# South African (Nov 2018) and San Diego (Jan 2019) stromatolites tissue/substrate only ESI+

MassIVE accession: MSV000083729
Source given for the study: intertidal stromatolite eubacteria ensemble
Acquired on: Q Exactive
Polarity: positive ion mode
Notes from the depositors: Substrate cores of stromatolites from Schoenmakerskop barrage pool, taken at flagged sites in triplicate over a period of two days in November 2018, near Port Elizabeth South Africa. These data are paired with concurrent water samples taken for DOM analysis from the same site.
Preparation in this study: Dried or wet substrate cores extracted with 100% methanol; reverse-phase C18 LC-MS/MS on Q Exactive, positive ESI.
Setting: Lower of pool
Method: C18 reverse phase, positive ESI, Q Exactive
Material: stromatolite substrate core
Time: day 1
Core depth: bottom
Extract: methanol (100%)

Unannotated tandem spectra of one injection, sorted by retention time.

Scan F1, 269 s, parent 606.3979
- above 30% of base peak: 501.318, 519.329, 606.398
- 10-30%: 485.325, 529.315
- below 10%: 405.377, 503.335, 547.325

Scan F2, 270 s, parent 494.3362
- above 30% of base peak: 184.073, 236.149
- 10-30%: 476.338
- below 10%: 86.097, 125.000, 144.102

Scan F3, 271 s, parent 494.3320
- above 30% of base peak: 184.073, 236.149
- 10-30%: 86.097, 476.337
- below 10%: 125.000, 144.102

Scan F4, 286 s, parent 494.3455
- above 30% of base peak: 407.277, 494.345
- 10-30%: 391.282

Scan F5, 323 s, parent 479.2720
- above 30% of base peak: 97.028, 479.271
- 10-30%: 195.000, 237.010
- below 10%: 104.968, 122.978, 164.989, 219.000

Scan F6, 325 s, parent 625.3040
- above 30% of base peak: 625.303
- 10-30%: 267.077, 381.215
- below 10%: 91.878, 100.112, 251.103, 312.314, 357.820, 400.196, 467.253

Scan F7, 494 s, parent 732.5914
- above 30% of base peak: 184.074, 446.384, 645.508
- 10-30%: 658.537
- below 10%: 446.442, 508.117

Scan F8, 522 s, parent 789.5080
- above 30% of base peak: 789.509
- 10-30%: 184.073, 497.308
- below 10%: 97.028, 98.053, 150.918, 533.271, 669.664

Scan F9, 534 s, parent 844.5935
- above 30% of base peak: 347.219, 723.516
- 10-30%: 618.513, 699.514, 727.516, 757.520
- below 10%: 300.289, 361.235, 387.249, 441.260

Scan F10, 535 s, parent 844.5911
- above 30% of base peak: 347.219, 723.517
- 10-30%: 459.269, 699.516, 727.514, 757.525, 844.590
- below 10%: 387.250, 441.260, 741.532

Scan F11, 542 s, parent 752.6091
- above 30% of base peak: 252.144, 516.388, 752.605
- 10-30%: 118.086, 470.347, 488.357, 498.377
- below 10%: 236.149, 630.254, 747.526

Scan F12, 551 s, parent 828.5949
- above 30% of base peak: 741.527
- 10-30%: 347.219, 828.597
- below 10%: 113.059, 459.271, 587.428, 685.502, 725.532, 769.521

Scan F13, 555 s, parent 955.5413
- above 30% of base peak: 513.177, 523.155, 555.188, 572.190, 627.208, 645.218, 677.242
- below 10%: 551.191, 583.221, 609.198

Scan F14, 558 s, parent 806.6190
- above 30% of base peak: 236.149, 524.358, 788.603
- 10-30%: 144.102, 482.387, 500.394, 506.347
- below 10%: 81.070, 285.243, 289.215

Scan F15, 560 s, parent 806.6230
- above 30% of base peak: 236.149, 524.358, 788.603
- 10-30%: 144.102, 285.243, 500.396, 506.347
- below 10%: 162.112, 261.221, 482.384

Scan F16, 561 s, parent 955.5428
- above 30% of base peak: 513.177, 523.154, 555.187, 572.191, 627.209, 645.220
- 10-30%: 609.199, 677.241
- below 10%: 551.194, 567.188

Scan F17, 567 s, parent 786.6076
- above 30% of base peak: 184.073
- 10-30%: 86.097, 699.552
- below 10%: 125.000, 786.619

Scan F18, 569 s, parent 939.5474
- above 30% of base peak: 556.195, 629.225
- 10-30%: 497.182
- below 10%: 569.206, 661.250

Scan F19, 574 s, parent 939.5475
- above 30% of base peak: 556.195, 629.224
- 10-30%: 497.182
- below 10%: 524.164, 569.203

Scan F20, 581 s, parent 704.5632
- above 30% of base peak: 236.149, 617.512, 630.543, 704.557
- 10-30%: 144.102, 428.337, 446.348
- below 10%: 107.036, 225.954, 494.345

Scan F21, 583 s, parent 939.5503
- above 30% of base peak: 556.195, 629.224
- 10-30%: 497.182
- below 10%: 569.203, 629.120, 661.247

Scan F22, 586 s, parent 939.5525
- above 30% of base peak: 556.195, 629.224
- 10-30%: 497.179
- below 10%: 569.203, 661.256, 696.799

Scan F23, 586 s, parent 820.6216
- above 30% of base peak: 236.149, 514.409, 802.619
- 10-30%: 144.102, 496.402, 524.358
- below 10%: 108.021, 263.111, 335.260, 506.349

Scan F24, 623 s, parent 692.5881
- above 30% of base peak: 605.511, 618.541, 692.581
- 10-30%: 285.242, 495.438
- below 10%: 95.086

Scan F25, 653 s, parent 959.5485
- above 30% of base peak: 545.215, 649.225, 681.255, 959.546
- 10-30%: 523.232, 599.246, 605.237
- below 10%: 502.201, 563.221, 567.215

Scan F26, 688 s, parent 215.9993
- above 30% of base peak: 87.977, 173.989
- below 10%: 134.071

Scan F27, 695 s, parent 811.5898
- above 30% of base peak: 811.590
- 10-30%: 497.309
- below 10%: 91.872, 109.101, 208.964, 426.799, 431.456, 461.081, 555.348, 723.542

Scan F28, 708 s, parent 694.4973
- above 30% of base peak: 439.203, 495.266, 551.329, 607.391, 663.454
- 10-30%: 383.141
- below 10%: 327.079

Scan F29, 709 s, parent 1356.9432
- above 30% of base peak: 439.204, 495.266, 496.268, 551.329, 552.332, 607.392, 663.452, 664.457
- 10-30%: 383.140, 608.398

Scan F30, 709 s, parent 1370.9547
- above 30% of base peak: 439.205, 495.266, 551.329, 607.392, 663.454
- 10-30%: 383.141, 440.211, 496.269, 664.456
- below 10%: 608.392

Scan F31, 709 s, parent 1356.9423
- above 30% of base peak: 439.202, 495.266, 551.326, 607.390, 663.454
- 10-30%: 383.142
- below 10%: 430.275, 1157.271, 1196.067, 1209.095

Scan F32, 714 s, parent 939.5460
- above 30% of base peak: 574.242
- 10-30%: 469.190, 501.210, 524.201, 541.210, 542.211, 573.230, 601.231, 661.248
- below 10%: 523.196

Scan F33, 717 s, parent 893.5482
- above 30% of base peak: 539.242, 615.241
- 10-30%: 482.190, 614.239
- below 10%: 481.187, 510.203, 555.223, 893.554

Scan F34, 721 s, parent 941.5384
- above 30% of base peak: 527.205, 581.238
- 10-30%: 559.230, 631.217
- below 10%: 499.208, 549.211, 603.224, 663.243, 881.513, 941.537

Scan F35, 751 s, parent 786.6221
- above 30% of base peak: 699.553, 786.622
- 10-30%: 113.059, 417.298, 712.584
- below 10%: 124.087, 311.717, 462.887, 741.309

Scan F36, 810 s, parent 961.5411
- above 30% of base peak: 539.241
- 10-30%: 561.223, 893.550
- below 10%: 77.968, 106.093, 465.231, 539.159, 615.259, 619.226, 732.065

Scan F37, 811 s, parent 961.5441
- above 30% of base peak: 539.241
- 10-30%: 561.225, 893.548
- below 10%: 400.334, 615.257

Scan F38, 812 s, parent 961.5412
- above 30% of base peak: 539.241
- 10-30%: 561.225, 893.555
- below 10%: 140.184, 201.132, 277.281, 615.253, 619.231

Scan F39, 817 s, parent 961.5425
- above 30% of base peak: 539.241
- 10-30%: 561.223, 893.563
- below 10%: 87.090, 141.099, 241.045, 412.138, 615.253, 630.441, 805.905

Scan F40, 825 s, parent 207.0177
- above 30% of base peak: 115.964
- 10-30%: 133.975, 184.001
- below 10%: 116.972, 156.991, 165.991
